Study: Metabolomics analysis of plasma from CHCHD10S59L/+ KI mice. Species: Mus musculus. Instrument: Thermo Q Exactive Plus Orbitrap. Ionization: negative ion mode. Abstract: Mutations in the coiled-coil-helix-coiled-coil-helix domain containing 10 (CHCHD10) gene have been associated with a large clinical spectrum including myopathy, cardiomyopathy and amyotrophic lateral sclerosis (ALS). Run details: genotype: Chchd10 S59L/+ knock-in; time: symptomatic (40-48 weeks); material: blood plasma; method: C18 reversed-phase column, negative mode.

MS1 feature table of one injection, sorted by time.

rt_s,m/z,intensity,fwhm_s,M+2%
101,378.934,2.1e5,6,-
101,206.915,1.6e5,5,-
101,281.855,6.1e5,6,-
101,267.899,5.7e5,6,-
101,236.969,3.8e5,5,-
101,287.867,1.9e5,5,-
101,275.866,1.5e5,5,-
101,233.947,5.0e5,7,-
101,104.927,2.4e5,36,-
101,259.963,1.9e5,7,-
102,99.924,5.5e5,1,-
102,251.913,5.1e5,6,-
102,253.910,1.5e5,6,-
102,554.124,2.6e5,6,-
103,160.061,4.4e5,6,-
103,169.026,1.9e5,10,-
104,227.894,2.9e5,12,-
104,118.931,1.4e5,1,-
105,215.886,2.8e5,12,-
105,342.825,1.4e5,11,-
105,352.854,5.9e5,13,-
105,225.897,8.0e5,13,-
105,209.833,5.4e5,11,-
105,261.851,4.1e5,12,-
105,197.902,3.9e5,13,-
105,215.868,3.8e5,11,-
105,161.849,3.1e5,13,-
105,160.892,1.8e5,233,-
106,114.933,8.8e5,16,-
106,99.924,5.2e5,3,-
106,159.859,3.7e5,11,-
106,163.846,3.4e5,11,-
106,256.094,2.7e5,5,-
106,177.844,1.6e5,17,-
106,118.932,1.5e5,2,-
106,217.865,2.3e5,10,-
106,118.926,4.6e5,7,-
107,199.899,1.4e5,13,-
107,96.984,1.4e5,5,-
109,162.893,2.4e5,43,-
109,163.941,2.1e5,25,-
109,90.932,1.8e5,14,-
110,239.903,5.4e5,99,-
110,216.099,5.2e5,6,-
110,114.933,8.2e5,2,-
110,233.030,2.8e5,14,-
110,79.956,1.4e5,2,-
111,175.024,8.9e5,13,-
111,96.934,1.9e5,6,-
111,236.930,1.8e5,15,-
112,147.029,4.4e5,7,-
112,299.731,1.4e5,18,-
112,279.039,7.4e5,5,-
112,257.819,5.8e5,27,-
112,99.925,5.5e5,5,-
112,281.036,2.7e5,5,-
112,118.932,1.6e5,6,-
112,403.904,1.5e5,4,-
112,387.985,3.6e5,4,-
112,79.956,1.7e5,3,-
112,205.035,1.6e5,8,-
112,159.893,1.6e5,214,-
113,341.030,7.9e5,5,5
113,393.942,3.4e5,5,-
113,297.734,2.6e5,31,-
113,333.095,1.4e5,4,-
113,144.923,4.5e5,9,-
113,295.737,2.1e5,19,-
114,118.926,4.9e5,8,-
114,167.034,1.7e5,5,-
114,99.924,6.0e5,8,-
114,285.062,6.1e5,6,-
114,96.949,4.4e5,3,-
114,245.967,1.9e5,4,-
114,273.888,1.8e5,4,-
115,224.023,7.5e5,10,-
115,171.027,3.0e5,4,-
115,231.899,2.7e5,4,-
115,225.909,2.3e5,5,-
115,189.040,1.8e5,6,-
115,245.983,1.7e5,5,-
115,118.932,1.4e5,2,-
115,259.999,6.5e5,3,-
115,59.012,2.6e5,5,-
115,96.984,2.3e5,5,-
115,347.110,1.5e5,3,-
115,202.965,1.4e5,5,-
115,237.934,5.5e5,4,-
115,79.956,1.7e5,4,-
115,265.879,1.7e5,4,-
115,263.882,1.6e5,5,-
116,61.987,3.4e5,25,-
116,174.828,2.0e5,14,-
116,124.006,1.7e5,11,-
116,238.963,1.4e5,3,-
116,239.931,2.1e5,4,-
116,256.927,1.9e5,4,-
116,262.935,1.6e5,4,-
116,118.932,1.5e5,2,-
116,297.945,1.4e5,4,-
